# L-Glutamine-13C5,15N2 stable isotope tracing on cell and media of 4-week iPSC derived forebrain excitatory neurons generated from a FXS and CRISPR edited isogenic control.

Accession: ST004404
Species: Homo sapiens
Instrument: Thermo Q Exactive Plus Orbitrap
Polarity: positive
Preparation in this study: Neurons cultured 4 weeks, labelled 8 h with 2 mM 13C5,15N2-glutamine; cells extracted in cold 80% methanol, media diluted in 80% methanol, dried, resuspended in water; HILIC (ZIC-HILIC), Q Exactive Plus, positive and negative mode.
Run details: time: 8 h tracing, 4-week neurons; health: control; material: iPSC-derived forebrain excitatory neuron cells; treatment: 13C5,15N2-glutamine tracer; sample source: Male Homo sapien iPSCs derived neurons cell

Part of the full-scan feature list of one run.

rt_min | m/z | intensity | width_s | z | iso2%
7.71 | 374.159 | 2.9e5 | 10 | - | -
7.71 | 406.079 | 2.4e5 | 20 | - | -
7.71 | 245.056 | 1.8e5 | 14 | - | -
7.71 | 251.046 | 1.7e5 | 8 | - | -
7.71 | 198.043 | 1.4e5 | 10 | - | -
7.71 | 159.149 | 1.1e5 | 16 | - | -
7.74 | 161.092 | 7.2e5 | 11 | - | -
7.74 | 124.079 | 5.8e5 | 13 | - | -
7.74 | 308.115 | 4.4e5 | 10 | - | -
7.74 | 194.118 | 3.2e5 | 58 | - | -
7.74 | 259.573 | 3.0e5 | 11 | - | -
7.74 | 158.030 | 2.4e5 | 10 | - | -
7.74 | 411.134 | 2.4e5 | 8 | - | -
7.74 | 221.063 | 2.3e5 | 17 | - | -
7.74 | 235.034 | 1.9e5 | 13 | - | -
7.74 | 140.002 | 1.1e5 | 6 | - | -
7.76 | 199.057 | 4.6e5 | 11 | - | -
7.76 | 204.056 | 3.7e5 | 14 | - | -
7.76 | 585.175 | 3.6e5 | 10 | - | -
7.76 | 181.028 | 2.7e5 | 32 | - | -
7.76 | 181.090 | 2.6e5 | 25 | - | -
7.76 | 487.182 | 2.1e5 | 10 | - | -
7.76 | 322.098 | 1.9e5 | 10 | - | -
7.76 | 184.097 | 1.9e5 | 8 | - | -
7.76 | 246.059 | 1.8e5 | 20 | - | -
7.76 | 240.138 | 1.8e5 | 10 | - | -
7.76 | 112.076 | 1.7e5 | 40 | - | -
7.76 | 142.086 | 1.6e5 | 124 | - | -
7.79 | 488.178 | 7.1e5 | 13 | - | -
7.79 | 89.055 | 5.7e5 | 7 | - | -
7.79 | 266.123 | 5.6e5 | 13 | - | -
7.79 | 307.026 | 5.4e5 | 21 | - | -
7.79 | 365.105 | 5.1e5 | 20 | - | -
7.79 | 291.119 | 4.9e5 | 21 | - | -
7.79 | 120.062 | 4.9e5 | 8 | - | -
7.79 | 204.087 | 4.9e5 | 27 | - | -
7.79 | 532.194 | 4.0e5 | 10 | - | -
7.79 | 393.106 | 3.1e5 | 16 | - | -
7.79 | 245.101 | 2.8e5 | 18 | - | -
7.79 | 180.062 | 2.7e5 | 14 | - | -
7.79 | 190.055 | 2.3e5 | 11 | - | -
7.79 | 502.161 | 2.2e5 | 10 | - | -
7.79 | 238.109 | 2.1e5 | 10 | - | -
7.79 | 182.165 | 1.9e5 | 63 | - | -
7.79 | 77.071 | 1.5e5 | 10 | - | -
7.79 | 388.342 | 1.3e5 | 31 | - | -
7.79 | 495.075 | 1.3e5 | 14 | - | -
7.79 | 505.194 | 1.3e5 | 8 | - | -
7.81 | 290.076 | 4.8e5 | 16 | - | -
7.81 | 279.115 | 4.1e5 | 17 | - | -
7.81 | 311.130 | 4.0e5 | 8 | - | -
7.81 | 273.108 | 2.1e5 | 11 | - | -
7.81 | 281.030 | 1.8e5 | 16 | - | -
7.81 | 579.152 | 1.6e5 | 13 | - | -
7.83 | 86.061 | 6.8e5 | 37 | - | -
7.83 | 220.558 | 4.1e5 | 21 | - | -
7.83 | 259.140 | 3.9e5 | 10 | - | -
7.83 | 306.062 | 2.8e5 | 13 | - | -
7.83 | 155.082 | 1.4e5 | 58 | - | -
7.83 | 274.105 | 1.1e5 | 7 | - | -
7.86 | 280.093 | 6.7e5 | 7 | - | -
7.86 | 297.057 | 5.3e5 | 14 | - | -
7.86 | 184.046 | 2.8e5 | 28 | - | -
7.86 | 279.122 | 2.5e5 | 16 | - | -
7.86 | 143.019 | 1.1e5 | 8 | - | -
7.88 | 97.029 | 7.4e5 | 17 | - | -
7.88 | 316.099 | 4.3e5 | 17 | - | -
7.88 | 385.150 | 3.6e5 | 28 | - | -
7.88 | 282.087 | 3.4e5 | 10 | - | -
7.88 | 285.083 | 3.2e5 | 13 | - | -
7.88 | 136.048 | 2.7e5 | 6 | - | -
7.88 | 124.024 | 1.9e5 | 17 | - | -
7.88 | 233.102 | 1.8e5 | 11 | - | -
7.90 | 115.089 | 6.5e5 | 14 | - | -
7.90 | 331.111 | 5.7e5 | 20 | - | -
7.90 | 503.192 | 4.0e5 | 23 | - | -
7.90 | 200.044 | 3.4e5 | 14 | - | -
7.90 | 332.107 | 3.4e5 | 6 | - | -
7.90 | 91.053 | 3.3e5 | 11 | - | -
7.90 | 518.173 | 3.0e5 | 8 | - | -
7.90 | 315.954 | 2.6e5 | 8 | - | -
7.90 | 251.121 | 2.6e5 | 21 | - | -
7.90 | 182.093 | 2.1e5 | 7 | - | -
7.90 | 198.060 | 2.1e5 | 16 | - | -
7.90 | 166.098 | 1.6e5 | 13 | - | -
7.93 | 126.055 | 7.4e5 | 37 | - | -
7.93 | 232.111 | 4.4e5 | 20 | - | -
7.93 | 156.068 | 3.6e5 | 21 | - | -
7.93 | 259.094 | 3.0e5 | 16 | - | -
7.93 | 232.085 | 2.9e5 | 23 | - | -
7.93 | 353.185 | 2.5e5 | 10 | - | -
7.93 | 525.175 | 2.5e5 | 21 | - | -
7.93 | 119.066 | 2.0e5 | 10 | - | -
7.93 | 131.082 | 1.7e5 | 8 | - | -
7.95 | 297.134 | 6.9e5 | 20 | - | -
7.95 | 312.140 | 6.9e5 | 20 | - | -
7.95 | 73.028 | 2.9e5 | 13 | - | -
7.95 | 73.027 | 2.6e5 | 14 | - | -
7.95 | 313.129 | 2.3e5 | 17 | - | -
7.95 | 100.051 | 2.0e5 | 33 | - | -
7.97 | 283.042 | 6.2e5 | 11 | - | -
7.97 | 297.091 | 5.4e5 | 14 | - | -
7.97 | 262.108 | 4.4e5 | 18 | - | -
7.97 | 135.080 | 3.3e5 | 7 | - | -
7.97 | 129.066 | 2.2e5 | 27 | - | -
7.97 | 292.115 | 2.0e5 | 24 | - | -
8.00 | 85.029 | 6.6e5 | 8 | - | -
8.00 | 244.085 | 5.7e5 | 23 | - | -
8.00 | 218.080 | 5.6e5 | 13 | - | -
8.00 | 103.071 | 4.8e5 | 10 | - | -
8.00 | 111.069 | 4.6e5 | 18 | - | -
8.00 | 127.039 | 3.6e5 | 34 | - | -
8.00 | 81.034 | 2.9e5 | 31 | - | -
8.00 | 97.042 | 2.7e5 | 14 | - | -
8.00 | 195.095 | 2.5e5 | 6 | - | -
8.00 | 669.220 | 2.3e5 | 8 | - | -
8.00 | 296.135 | 2.1e5 | 14 | - | -
8.02 | 198.097 | 5.6e5 | 30 | - | -
8.02 | 274.139 | 3.3e5 | 13 | - | -
8.02 | 88.022 | 2.1e5 | 44 | - | -
8.02 | 256.129 | 2.1e5 | 18 | - | -
8.04 | 148.043 | 4.1e5 | 11 | - | -
8.04 | 411.197 | 3.4e5 | 13 | - | -
8.04 | 342.136 | 2.4e5 | 11 | - | -
8.04 | 73.085 | 2.4e5 | 23 | - | -
8.07 | 337.125 | 7.5e5 | 20 | - | -
8.07 | 348.070 | 4.4e5 | 14 | - | -
8.07 | 293.129 | 3.7e5 | 21 | - | -
8.07 | 75.058 | 3.3e5 | 23 | - | -
8.07 | 210.197 | 3.3e5 | 20 | - | -
8.07 | 198.113 | 1.7e5 | 11 | - | -
8.09 | 653.254 | 7.5e5 | 17 | - | -
8.09 | 395.202 | 5.8e5 | 11 | - | -
8.09 | 661.240 | 5.5e5 | 14 | - | -
8.09 | 154.025 | 4.5e5 | 14 | - | -
8.09 | 272.080 | 2.3e5 | 8 | - | -
8.11 | 154.068 | 7.3e5 | 14 | - | -
8.11 | 136.048 | 6.6e5 | 6 | - | -
8.11 | 154.072 | 6.0e5 | 16 | - | -
8.11 | 82.052 | 4.7e5 | 27 | - | -
8.11 | 154.105 | 4.2e5 | 10 | - | -
8.11 | 238.119 | 3.6e5 | 23 | - | -
8.11 | 110.060 | 3.3e5 | 38 | - | -
8.11 | 86.052 | 3.0e5 | 16 | - | -
8.14 | 154.148 | 5.8e5 | 14 | - | -
8.14 | 136.114 | 5.3e5 | 16 | - | -
8.14 | 491.189 | 4.3e5 | 10 | - | -
8.14 | 136.085 | 3.8e5 | 13 | - | -
8.14 | 151.078 | 3.5e5 | 11 | - | -
8.14 | 85.048 | 3.3e5 | 14 | - | -
8.14 | 421.198 | 3.1e5 | 8 | - | -
8.14 | 138.103 | 3.0e5 | 40 | - | -
8.14 | 234.134 | 3.0e5 | 8 | - | -
8.14 | 549.210 | 2.7e5 | 14 | - | -
8.14 | 675.233 | 2.3e5 | 11 | - | -
8.16 | 85.042 | 4.8e5 | 14 | - | -
8.16 | 233.150 | 4.3e5 | 13 | - | -
8.16 | 150.074 | 4.1e5 | 13 | - | -
8.16 | 111.044 | 4.1e5 | 23 | - | -
8.16 | 118.053 | 3.5e5 | 14 | - | -
8.16 | 174.128 | 3.0e5 | 7 | - | -
8.16 | 134.064 | 2.9e5 | 14 | - | -
8.16 | 90.063 | 2.8e5 | 14 | - | -
8.16 | 106.082 | 2.5e5 | 13 | - | -
8.18 | 129.068 | 6.7e5 | 16 | - | -
8.18 | 171.077 | 4.8e5 | 16 | - | -
8.18 | 375.196 | 4.4e5 | 17 | - | -
8.18 | 150.080 | 4.2e5 | 13 | - | -
8.18 | 152.087 | 3.9e5 | 13 | - | -
8.18 | 435.195 | 3.7e5 | 11 | - | -
8.18 | 112.071 | 3.5e5 | 14 | - | -
8.18 | 360.104 | 2.7e5 | 14 | - | -
8.18 | 100.030 | 2.5e5 | 8 | - | -
8.18 | 217.083 | 2.1e5 | 20 | - | -
8.18 | 252.144 | 2.1e5 | 57 | - | -
8.18 | 86.045 | 1.7e5 | 7 | - | -
8.21 | 158.046 | 6.4e5 | 18 | - | -
8.21 | 329.137 | 6.1e5 | 10 | - | -
8.21 | 150.087 | 6.0e5 | 17 | - | -
8.21 | 192.043 | 5.8e5 | 20 | - | -
8.21 | 365.203 | 4.9e5 | 11 | - | -
8.21 | 111.057 | 4.5e5 | 28 | - | -
8.21 | 160.077 | 3.9e5 | 21 | - | -
8.21 | 162.080 | 3.5e5 | 14 | - | -
8.21 | 133.054 | 3.5e5 | 14 | - | -
8.21 | 127.052 | 2.1e5 | 18 | - | -
8.21 | 83.050 | 2.0e5 | 17 | - | -
8.23 | 89.059 | 4.8e5 | 14 | - | -
8.23 | 101.071 | 4.1e5 | 82 | - | -
8.23 | 156.070 | 3.4e5 | 16 | - | -
8.23 | 307.167 | 3.2e5 | 10 | - | -
8.23 | 106.075 | 2.8e5 | 14 | - | -
8.23 | 157.133 | 2.1e5 | 16 | - | -
8.23 | 119.090 | 1.8e5 | 13 | - | -
8.23 | 87.100 | 1.7e5 | 14 | - | -
8.26 | 89.042 | 7.0e5 | 16 | - | -
8.26 | 312.067 | 4.3e5 | 16 | - | -
8.26 | 148.060 | 4.0e5 | 13 | - | -
8.26 | 136.046 | 3.3e5 | 17 | - | -
8.26 | 232.082 | 3.2e5 | 16 | - | -
8.26 | 72.045 | 1.8e5 | 17 | - | -
8.26 | 283.122 | 1.6e5 | 10 | - | -
8.28 | 91.071 | 7.7e5 | 17 | - | -
8.28 | 132.115 | 3.3e5 | 18 | - | -
8.28 | 269.100 | 2.5e5 | 16 | - | -
8.30 | 87.092 | 5.5e5 | 11 | - | -
8.30 | 156.083 | 2.0e5 | 13 | - | -
8.30 | 654.182 | 1.8e5 | 7 | - | -
8.33 | 295.113 | 6.2e5 | 13 | - | -
8.33 | 318.092 | 4.5e5 | 10 | - | -
8.33 | 443.152 | 1.9e5 | 11 | - | -
8.33 | 351.118 | 1.6e5 | 10 | - | -
8.33 | 87.056 | 1.5e5 | 13 | - | -
8.33 | 333.069 | 1.4e5 | 10 | - | -
8.33 | 586.214 | 1.3e5 | 10 | - | -
8.33 | 118.123 | 1.1e5 | 47 | - | -
8.33 | 322.106 | 1.1e5 | 7 | - | -
8.33 | 277.062 | 9.0e4 | 26 | - | -
8.35 | 296.110 | 3.0e5 | 16 | - | -
8.35 | 202.071 | 2.6e5 | 24 | - | -
8.35 | 232.065 | 1.7e5 | 7 | - | -
8.35 | 180.087 | 1.3e5 | 33 | - | -
8.35 | 214.025 | 1.2e5 | 13 | - | -
8.35 | 280.139 | 8.8e4 | 10 | - | -
8.35 | 278.248 | 8.7e4 | 50 | - | -
8.37 | 87.092 | 6.8e5 | 6 | - | -
8.37 | 381.079 | 6.2e5 | 32 | 1 | -
8.37 | 276.048 | 3.3e5 | 24 | - | -
8.37 | 282.064 | 1.1e5 | 19 | - | -
8.37 | 237.196 | 1.0e5 | 30 | - | -
8.37 | 133.080 | 6.0e4 | 17 | - | -
8.40 | 198.051 | 7.3e5 | 20 | - | -
8.40 | 115.087 | 5.8e5 | 69 | - | -
8.40 | 277.150 | 3.2e5 | 13 | - | -
8.40 | 284.197 | 1.3e5 | 14 | - | -
8.40 | 165.051 | 1.3e5 | 13 | - | -
8.40 | 221.085 | 1.0e5 | 10 | - | -
8.40 | 209.033 | 9.7e4 | 22 | - | -
8.40 | 130.123 | 9.3e4 | 7 | - | -
8.40 | 253.023 | 8.0e4 | 11 | - | -
8.40 | 170.081 | 7.0e4 | 52 | - | -
8.40 | 269.211 | 7.0e4 | 14 | - | -
8.40 | 170.129 | 6.8e4 | 62 | - | -
8.42 | 576.194 | 4.5e5 | 26 | 1 | -
8.42 | 282.056 | 3.1e5 | 23 | - | -
8.42 | 150.055 | 2.3e5 | 105 | - | -
8.42 | 167.082 | 2.1e5 | 115 | - | -
8.42 | 152.071 | 1.8e5 | 85 | - | -
8.42 | 131.123 | 1.3e5 | 10 | - | -
8.42 | 199.108 | 9.3e4 | 50 | - | -
8.42 | 193.109 | 8.2e4 | 13 | - | -
8.42 | 142.134 | 5.3e4 | 11 | - | -
8.45 | 128.954 | 2.0e5 | 9 | - | -
8.45 | 168.066 | 1.6e5 | 63 | - | -
8.45 | 118.065 | 1.3e5 | 30 | - | -
8.45 | 105.074 | 8.9e4 | 14 | - | -
8.45 | 168.113 | 7.7e4 | 32 | - | -
8.45 | 105.068 | 6.9e4 | 7 | - | -
8.45 | 146.154 | 6.4e4 | 68 | - | -
8.45 | 137.107 | 4.9e4 | 19 | - | -
8.47 | 288.075 | 9.4e4 | 14 | - | -
8.47 | 708.511 | 6.4e4 | 63 | - | -
8.49 | 89.108 | 3.2e5 | 91 | - | -
8.49 | 200.041 | 1.8e5 | 55 | - | -
8.49 | 87.045 | 1.7e5 | 14 | - | -
8.49 | 140.126 | 8.3e4 | 95 | - | -
8.52 | 261.088 | 2.1e5 | 30 | - | -
8.52 | 194.033 | 1.2e5 | 26 | - | -
8.52 | 112.059 | 5.7e4 | 29 | - | -
8.54 | 203.114 | 5.2e5 | 11 | - | -
8.54 | 210.073 | 1.4e5 | 19 | - | -
8.54 | 600.283 | 9.7e4 | 33 | - | -
8.54 | 405.200 | 7.1e4 | 22 | - | -
8.54 | 279.093 | 7.1e4 | 96 | - | -
8.54 | 303.081 | 6.4e4 | 11 | - | -
8.57 | 255.044 | 2.6e5 | 13 | - | -
8.57 | 180.062 | 2.4e5 | 17 | - | -
8.57 | 382.068 | 1.5e5 | 10 | - | -
8.57 | 213.124 | 1.4e5 | 27 | - | -
8.57 | 251.055 | 1.3e5 | 19 | - | -
8.57 | 106.053 | 9.3e4 | 39 | - | -
8.57 | 158.084 | 6.3e4 | 10 | - | -
8.57 | 281.100 | 6.1e4 | 10 | - | -
8.57 | 260.056 | 5.1e4 | 7 | - | -
8.59 | 153.077 | 6.8e5 | 10 | - | -
8.59 | 244.098 | 6.6e5 | 34 | 1 | -
8.59 | 76.040 | 6.3e5 | 13 | - | -
8.59 | 88.040 | 3.6e5 | 13 | - | -
8.59 | 266.123 | 3.1e5 | 13 | 1 | -
8.59 | 233.062 | 2.8e5 | 11 | - | -
8.59 | 277.038 | 2.8e5 | 11 | - | -
8.59 | 148.061 | 2.6e5 | 11 | - | -
8.59 | 455.186 | 1.8e5 | 20 | - | -
8.59 | 88.058 | 1.8e5 | 10 | - | -
8.59 | 91.030 | 1.7e5 | 175 | - | -
8.59 | 329.149 | 1.7e5 | 9 | - | -
8.59 | 231.134 | 1.3e5 | 13 | - | -
8.59 | 140.043 | 1.3e5 | 9 | - | -
8.59 | 271.021 | 1.2e5 | 10 | - | -
8.59 | 212.005 | 1.2e5 | 9 | - | -
8.59 | 214.067 | 1.1e5 | 10 | - | -
8.59 | 203.053 | 1.1e5 | 16 | - | -
8.59 | 269.023 | 1.1e5 | 9 | - | -
8.59 | 274.088 | 9.5e4 | 7 | - | -
8.59 | 290.066 | 9.5e4 | 9 | - | -
8.59 | 309.092 | 8.8e4 | 7 | - | -
8.59 | 214.099 | 8.7e4 | 35 | - | -
8.59 | 79.042 | 8.5e4 | 138 | - | -
8.59 | 165.103 | 7.6e4 | 14 | - | -
8.59 | 226.050 | 6.1e4 | 11 | - | -
8.59 | 170.097 | 5.9e4 | 11 | - | -
8.59 | 196.040 | 5.7e4 | 9 | - | -
8.59 | 195.088 | 4.8e4 | 16 | - | -
8.59 | 400.244 | 4.8e4 | 36 | - | -
8.61 | 249.145 | 4.0e5 | 11 | - | -
8.61 | 119.065 | 1.7e5 | 11 | - | -
8.61 | 252.049 | 1.4e5 | 30 | - | -
8.61 | 244.078 | 1.4e5 | 11 | - | -
8.61 | 445.165 | 1.3e5 | 16 | - | -
8.61 | 119.059 | 1.3e5 | 9 | - | -
8.61 | 582.273 | 1.1e5 | 40 | - | -
8.61 | 271.127 | 1.1e5 | 11 | - | -
8.61 | 107.047 | 1.0e5 | 10 | - | -
8.61 | 133.076 | 6.6e4 | 65 | - | -
8.61 | 120.004 | 5.8e4 | 14 | - | -
8.61 | 404.063 | 5.8e4 | 6 | - | -
8.61 | 81.071 | 4.3e4 | 11 | - | -
8.64 | 364.121 | 2.7e5 | 24 | - | -
8.64 | 165.988 | 1.2e5 | 13 | - | -
8.64 | 134.071 | 1.2e5 | 65 | - | -
8.64 | 175.108 | 1.1e5 | 12 | - | -
8.64 | 367.164 | 1.0e5 | 30 | - | -
8.64 | 101.035 | 9.8e4 | 16 | - | -
8.64 | 294.155 | 8.6e4 | 39 | - | -
8.64 | 209.039 | 7.7e4 | 23 | - | -
8.64 | 361.102 | 7.6e4 | 10 | - | -
8.64 | 181.109 | 5.4e4 | 29 | - | -
8.64 | 225.016 | 5.0e4 | 12 | - | -
8.64 | 300.646 | 4.9e4 | 30 | - | -
8.66 | 575.266 | 1.3e5 | 24 | - | -
8.66 | 305.146 | 1.1e5 | 9 | - | -
8.66 | 299.037 | 8.5e4 | 7 | - | -
8.69 | 258.984 | 1.1e5 | 12 | - | -
8.69 | 271.144 | 9.3e4 | 23 | - | -
8.69 | 169.046 | 9.0e4 | 17 | - | -
8.69 | 168.012 | 7.2e4 | 14 | - | -
8.69 | 342.139 | 5.8e4 | 10 | - | -
8.71 | 422.127 | 3.8e5 | 12 | - | -
8.71 | 206.055 | 3.7e5 | 13 | - | -
8.71 | 262.051 | 1.3e5 | 13 | - | -
8.71 | 247.140 | 6.2e4 | 7 | - | -
8.73 | 198.085 | 7.3e5 | 12 | - | -
8.73 | 162.076 | 6.4e5 | 16 | - | -
8.73 | 367.121 | 1.3e5 | 13 | - | -
8.73 | 400.145 | 8.0e4 | 10 | - | -
8.73 | 280.139 | 8.0e4 | 26 | - | -
8.73 | 148.133 | 6.4e4 | 9 | - | -
8.73 | 222.029 | 6.0e4 | 7 | - | -
8.73 | 142.061 | 4.1e4 | 9 | - | -
8.73 | 134.060 | 4.0e4 | 23 | - | -
8.76 | 176.103 | 5.4e5 | 12 | - | -
8.76 | 159.077 | 5.0e5 | 14 | - | -
8.76 | 515.184 | 2.2e5 | 13 | 1 | -
8.76 | 704.289 | 1.4e5 | 10 | - | -
8.76 | 214.059 | 1.4e5 | 10 | - | -
8.76 | 339.102 | 9.6e4 | 9 | - | -
8.76 | 182.022 | 7.2e4 | 9 | - | -
8.76 | 189.994 | 5.2e4 | 9 | - | -
8.76 | 138.058 | 4.7e4 | 7 | - | -
8.78 | 509.176 | 2.8e5 | 10 | 1 | -
8.78 | 453.208 | 2.8e5 | 12 | - | -
8.78 | 373.146 | 6.6e4 | 10 | - | -
8.78 | 130.123 | 6.1e4 | 39 | - | -
8.78 | 188.093 | 5.5e4 | 33 | - | -
8.78 | 167.154 | 5.5e4 | 45 | - | -
8.78 | 259.140 | 4.8e4 | 9 | - | -
8.81 | 202.072 | 1.5e5 | 14 | - | -
8.81 | 500.175 | 9.6e4 | 14 | - | -
8.81 | 373.158 | 9.3e4 | 9 | - | -
8.81 | 143.118 | 6.9e4 | 42 | - | -
8.81 | 246.134 | 6.7e4 | 40 | - | -
8.81 | 168.102 | 4.3e4 | 9 | - | -
8.83 | 88.113 | 2.6e5 | 33 | - | -
8.83 | 478.193 | 1.3e5 | 16 | - | -
8.83 | 253.023 | 5.9e4 | 35 | - | -
8.83 | 233.150 | 4.7e4 | 12 | - | -
8.83 | 87.045 | 3.6e4 | 13 | - | -
8.85 | 156.072 | 1.2e5 | 16 | - | -
8.85 | 91.095 | 5.0e4 | 12 | - | -
8.85 | 232.119 | 3.8e4 | 12 | - | -
8.88 | 445.095 | 1.5e5 | 10 | - | -
8.88 | 375.143 | 1.3e5 | 12 | - | -
8.88 | 597.248 | 1.0e5 | 22 | - | -
8.88 | 156.085 | 7.6e4 | 14 | - | -
8.88 | 459.110 | 6.9e4 | 14 | - | -
8.88 | 192.102 | 5.6e4 | 33 | - | -
8.88 | 162.092 | 3.5e4 | 10 | - | -
8.90 | 150.103 | 8.9e4 | 60 | - | -
8.90 | 183.113 | 4.8e4 | 20 | - | -
8.90 | 218.039 | 4.6e4 | 14 | - | -
